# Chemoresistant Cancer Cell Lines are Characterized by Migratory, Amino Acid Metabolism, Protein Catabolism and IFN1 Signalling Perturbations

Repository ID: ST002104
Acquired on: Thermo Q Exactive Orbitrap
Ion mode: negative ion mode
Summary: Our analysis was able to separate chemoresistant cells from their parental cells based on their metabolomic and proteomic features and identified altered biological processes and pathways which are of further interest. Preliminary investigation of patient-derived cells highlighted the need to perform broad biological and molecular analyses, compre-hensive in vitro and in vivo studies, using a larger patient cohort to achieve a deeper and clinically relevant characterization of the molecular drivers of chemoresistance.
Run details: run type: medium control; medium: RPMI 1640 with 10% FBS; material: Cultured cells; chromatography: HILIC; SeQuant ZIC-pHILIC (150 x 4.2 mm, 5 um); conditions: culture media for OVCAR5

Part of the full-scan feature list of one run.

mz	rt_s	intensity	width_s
294.993	1136	1.3e6	22
426.562	1136	2.6e5	20
315.731	1136	2.4e5	8
101.060	1137	2.3e5	6
444.967	1138	5.3e5	6
232.739	1138	3.6e5	71
85.029	1138	3.5e5	5
446.966	1138	2.6e5	6
187.097	1138	2.3e5	27
222.804	1138	2.1e5	23
372.970	1139	4.9e5	8
190.986	1140	3.5e5	9
252.942	1140	2.5e5	10
284.267	1140	2.1e5	34
158.934	1141	1.9e5	11
190.996	1142	3.7e5	7
226.164	1142	3.3e5	94
677.495	1143	3.6e5	74
85.029	1143	2.3e5	7
259.783	1143	2.0e5	43
626.355	1143	1.9e5	49
138.970	1144	6.9e5	14
171.066	1144	1.9e5	19
98.967	1145	7.1e5	42
191.048	1145	3.9e5	12
132.864	1145	3.1e5	5
232.802	1145	2.6e5	5
180.952	1145	2.4e5	23
232.732	1145	2.0e5	5
285.799	1147	2.0e5	13
185.868	1151	1.6e6	238
176.902	1151	2.6e5	43
95.980	1151	1.9e5	38
187.866	1152	1.5e6	235
94.980	1153	2.2e6	33
276.799	1153	3.8e5	120
203.854	1153	2.1e5	58
274.800	1155	3.1e5	56
194.834	1157	2.7e5	28
94.980	1158	2.2e6	7
216.928	1160	3.1e5	80
98.934	1162	6.9e5	124
87.008	1162	3.9e5	18
372.221	1163	2.0e5	32
234.785	1163	1.9e5	6
136.962	1164	1.9e5	31
232.732	1166	1.9e5	10
312.697	1167	9.4e5	154
514.328	1167	4.5e5	80
278.797	1167	2.4e5	14
205.812	1167	2.2e5	19
161.009	1168	5.9e5	10
134.854	1168	1.9e5	26
234.737	1168	1.9e5	7
117.019	1169	9.4e5	11
118.951	1169	2.4e5	83
194.876	1169	2.1e5	108
196.832	1170	3.1e5	67
220.790	1171	2.0e5	29
94.980	1178	2.1e6	18
161.884	1178	4.1e5	83
96.960	1178	2.8e5	10
147.030	1179	5.8e5	12
98.967	1180	5.5e5	77
132.864	1181	2.7e5	10
254.875	1182	2.1e5	81
158.944	1183	3.4e5	80
96.960	1184	2.6e5	30
94.980	1185	2.1e6	8
172.958	1186	3.5e5	67
159.886	1189	5.2e5	91
192.879	1190	2.7e5	99
129.019	1191	4.3e5	10
173.009	1192	4.5e5	9
224.916	1193	1.9e5	80
174.947	1198	2.5e5	20
94.980	1203	2.0e6	9
192.919	1204	3.7e5	105
137.954	1206	2.8e5	155
90.971	1209	9.4e5	98
96.960	1213	2.4e5	13
94.980	1216	1.9e6	9
222.915	1220	2.7e5	110
94.980	1224	1.9e6	8
96.935	1224	8.5e5	13
216.981	1225	8.6e5	16
96.960	1225	1.9e5	4
89.024	1226	2.4e6	4
156.943	1227	5.6e5	114
90.971	1229	9.8e5	26
96.960	1229	1.9e5	9
94.980	1234	1.7e6	9
96.935	1239	8.0e5	33
94.980	1248	1.7e6	11
90.971	1248	9.9e5	13
89.024	1249	2.4e6	4
94.980	1261	1.7e6	11
90.971	1262	1.0e6	17
94.980	1266	1.8e6	13
451.328	1267	1.4e6	18
514.326	1267	6.6e5	18
171.075	1267	2.4e5	14
285.154	1268	2.2e5	13
228.981	1269	7.6e5	12
305.047	1269	2.1e5	9
205.050	1270	4.4e5	15
487.305	1270	3.2e5	15
211.006	1270	3.1e5	16
513.328	1271	1.1e6	17
251.041	1271	4.1e5	13
452.331	1271	3.9e5	18
90.971	1272	9.6e5	4
89.024	1276	1.9e6	7
94.980	1277	1.7e6	8
100.985	1277	8.0e5	21
89.024	1283	2.2e6	13
90.971	1286	1.0e6	17
254.876	1291	2.0e5	25
192.919	1292	3.3e5	30
222.915	1294	1.9e5	30
312.697	1295	1.9e5	28
100.985	1301	7.2e5	6
89.024	1304	2.1e6	20
90.971	1304	1.0e6	35
100.985	1304	7.2e5	60
89.024	1309	2.0e6	4
514.327	1309	4.6e5	17
513.328	1310	7.9e5	20
451.328	1311	9.7e5	20
265.057	1311	4.5e5	18
225.022	1311	2.6e5	17
487.305	1311	2.6e5	16
185.090	1311	2.6e5	11
242.996	1312	5.7e5	16
229.080	1314	1.9e5	15
219.066	1315	4.1e5	17
89.024	1315	2.1e6	7
94.980	1317	1.8e6	39
194.946	1320	4.0e5	101
89.024	1328	2.0e6	17
90.971	1328	1.0e6	5
192.919	1336	2.7e5	54
94.993	1337	2.7e5	17
90.971	1338	1.0e6	11
89.024	1341	2.0e6	10
89.024	1350	1.9e6	13
152.927	1350	4.9e5	101
94.993	1353	2.9e5	8
94.980	1355	1.5e6	17
90.971	1357	9.3e5	25
98.967	1364	2.2e5	10
89.024	1365	1.9e6	8
94.993	1367	3.3e5	10
94.980	1373	1.6e6	13
90.971	1373	9.9e5	14
94.993	1375	3.7e5	8
293.063	1380	2.6e5	45
513.328	1381	3.4e5	39
105.936	1383	6.8e5	35
451.328	1383	5.3e5	35
619.303	1385	4.0e5	23
173.084	1385	2.8e5	18
195.086	1386	1.0e6	33
173.080	1386	4.4e5	6
173.092	1386	4.3e5	22
173.133	1386	4.1e5	4
253.028	1387	3.9e5	30
173.129	1387	3.1e5	13
445.192	1388	5.1e5	25
251.094	1388	2.9e5	27
514.327	1388	1.9e5	31
521.326	1389	1.2e6	16
174.101	1389	8.0e5	23
695.438	1389	3.7e5	16
385.162	1389	3.5e5	27
257.086	1389	2.6e5	32
89.024	1390	2.1e6	13
271.081	1390	1.3e6	30
183.112	1390	4.2e5	24
583.327	1390	3.0e5	17
178.059	1390	2.1e5	32
369.197	1391	7.0e5	26
156.078	1391	5.5e5	21
229.061	1392	8.7e5	31
522.329	1392	2.9e5	18
173.116	1392	4.4e5	22
173.124	1393	2.6e5	20
409.129	1393	1.9e5	21
255.025	1394	2.5e5	20
98.967	1402	2.8e5	56
90.971	1406	9.6e5	21
94.980	1406	1.4e6	39
105.936	1407	6.2e5	6
89.024	1413	1.8e6	4
105.936	1413	6.1e5	25
236.759	1415	1.9e6	160
89.024	1416	1.8e6	4
90.971	1418	9.7e5	7
238.756	1420	3.6e5	132
89.024	1427	1.8e6	10
328.664	1429	3.2e5	103
98.967	1429	2.6e5	11
214.798	1430	1.1e6	128
216.795	1430	6.2e5	122
89.024	1435	1.8e6	14
152.927	1436	3.9e5	171
212.800	1436	7.2e5	129
90.971	1442	9.0e5	6
105.936	1444	5.5e5	17
334.657	1455	5.4e5	118
332.659	1456	9.4e5	125
330.662	1456	8.5e5	119
100.985	1456	5.5e5	19
336.654	1460	2.5e5	89
89.024	1461	1.7e6	9
100.985	1475	5.2e5	17
89.024	1483	1.8e6	25
105.936	1483	5.7e5	42
90.971	1485	1.0e6	44
96.969	1489	2.4e6	4
89.024	1492	1.7e6	6
89.024	1497	1.7e6	5
89.024	1505	1.6e6	25
89.024	1541	1.6e6	47
100.985	1543	5.2e5	85
90.971	1547	1.2e6	53
134.961	1564	3.3e5	410
96.969	1567	1.3e6	23
94.980	1570	9.6e5	17
100.985	1570	5.0e5	7
188.906	1575	2.3e5	132
118.933	1576	6.1e5	227
89.024	1577	1.6e6	12
105.936	1577	4.9e5	17
100.985	1580	5.0e5	10
90.971	1582	1.2e6	64
89.024	1585	1.5e6	11
100.985	1586	5.2e5	23
156.943	1603	4.0e5	210
94.980	1608	1.1e6	29
96.969	1610	1.2e6	26
89.024	1612	1.6e6	25
96.969	1617	1.5e6	5
100.985	1617	5.3e5	19
174.828	1620	1.9e6	5
208.934	1620	1.5e6	5
127.897	1620	1.1e6	7
227.793	1620	7.8e5	7
210.931	1620	6.3e5	5
154.947	1620	5.7e5	8
176.825	1620	5.2e5	4
383.697	1620	5.2e5	7
232.924	1620	4.7e5	4
173.829	1620	4.2e5	6
98.967	1620	4.2e5	9
197.852	1620	4.2e5	5
195.855	1620	3.9e5	4
385.695	1620	3.8e5	7
286.912	1620	3.4e5	5
318.723	1620	3.3e5	6
199.850	1620	2.8e5	4
381.699	1620	2.7e5	7
235.953	1620	2.6e5	5
294.179	1620	2.5e5	24
484.877	1620	2.1e5	4
387.693	1620	1.9e5	7
401.663	1621	1.8e6	6
403.661	1621	1.8e6	6
316.726	1621	1.6e6	7
405.658	1621	1.0e6	6
399.665	1621	7.7e5	6
218.828	1621	5.2e5	6
407.656	1621	3.1e5	6
414.875	1621	2.6e5	5
167.836	1622	2.1e6	6
171.831	1622	1.6e6	6
170.997	1622	1.1e6	6
330.900	1622	5.5e5	5
426.888	1622	4.0e5	5
111.020	1622	3.0e5	6
196.853	1622	2.9e5	5
125.035	1622	2.7e5	8
139.007	1622	2.6e5	9
99.020	1622	2.5e5	9
194.855	1622	2.2e5	6
252.924	1623	1.3e6	6
171.139	1623	1.2e6	6
307.761	1623	8.6e5	7
348.911	1623	7.0e5	5
492.593	1623	6.6e5	6
234.913	1623	6.2e5	6
157.123	1623	6.0e5	11
490.595	1623	5.1e5	6
494.591	1623	4.8e5	6
136.051	1623	4.8e5	9
109.040	1623	4.5e5	12
113.035	1623	4.3e5	7
121.029	1623	4.1e5	10
98.024	1623	4.0e5	8
122.036	1623	3.0e5	11
270.935	1623	2.8e5	6
149.060	1623	2.3e5	8
241.180	1623	2.2e5	22
180.033	1623	2.2e5	6
335.901	1623	2.1e5	6
294.134	1623	2.0e5	8
127.948	1623	1.9e5	11
392.697	1624	1.8e6	6
394.695	1624	1.5e6	7
276.931	1624	1.0e6	6
390.699	1624	9.3e5	7
481.630	1624	7.4e5	6
336.898	1624	7.2e5	7
483.628	1624	7.0e5	5
258.920	1624	6.9e5	6
185.154	1624	6.0e5	6
198.954	1624	5.8e5	9
485.626	1624	3.9e5	6
479.631	1624	2.9e5	5
275.935	1624	2.3e5	6
434.874	1624	1.9e5	5
337.896	1624	1.9e5	8
257.924	1624	1.9e5	5
95.980	1624	1.8e6	7
250.947	1624	1.5e6	9
328.924	1624	1.4e6	6
406.901	1624	1.1e6	5
254.912	1624	1.1e6	6
132.929	1624	7.8e5	41
356.897	1624	7.1e5	6
338.886	1624	3.8e5	6
104.928	1624	3.5e5	10
314.879	1624	3.0e5	6
173.957	1624	3.0e5	8
255.196	1624	2.6e5	38
572.561	1624	2.6e5	5
148.918	1624	2.4e5	12
574.558	1624	2.2e5	5
288.057	1624	2.2e5	6
570.561	1624	2.1e5	6
372.914	1624	2.0e5	6
175.946	1624	2.0e5	6
355.901	1624	2.0e5	6
130.931	1625	1.8e6	41
408.890	1625	9.7e5	6
278.919	1625	7.1e5	6
138.987	1625	4.9e5	6
358.886	1625	4.6e5	6
155.997	1625	4.5e5	6
200.943	1625	3.8e5	7
154.959	1625	3.7e5	14
312.903	1625	3.5e5	8
260.909	1625	2.6e5	6
236.902	1625	2.4e5	6
138.970	1625	2.2e5	8
232.936	1625	2.2e5	6
140.986	1625	2.1e5	6
272.923	1625	2.1e5	7
98.973	1625	2.0e5	5
410.879	1626	5.2e5	6
330.913	1626	4.7e5	5
280.909	1626	3.3e5	6
406.033	1626	3.3e5	13
216.928	1626	2.4e5	12
140.976	1626	2.2e5	9
308.057	1627	2.2e6	15
172.970	1627	1.6e6	15
176.936	1627	1.2e6	8
292.923	1627	5.8e5	6
234.926	1627	4.4e5	10
117.938	1627	3.2e5	21
412.868	1627	2.2e5	7
89.024	1628	1.8e6	14
98.974	1628	2.3e5	9
174.959	1628	2.2e5	16
122.026	1628	2.2e5	24
332.903	1628	2.1e5	5
106.041	1629	6.0e5	9
191.019	1630	1.5e6	33
314.269	1630	2.9e5	20
252.936	1630	2.4e5	8
309.060	1630	2.1e5	11
156.948	1631	9.9e5	15
105.000	1631	3.8e5	23
495.322	1631	3.2e5	24
230.154	1631	3.0e5	18
189.131	1632	1.2e6	31
490.873	1632	5.2e5	28
89.024	1633	1.7e6	5
94.993	1634	2.4e6	17
120.972	1634	6.4e5	26
168.050	1634	6.0e5	46
647.281	1634	3.1e5	15
115.933	1634	2.5e5	20
293.194	1635	2.6e5	18
220.146	1635	6.2e5	33
323.137	1635	4.4e5	20
138.982	1635	2.1e5	15
775.472	1636	2.0e6	29
315.253	1636	2.2e5	34
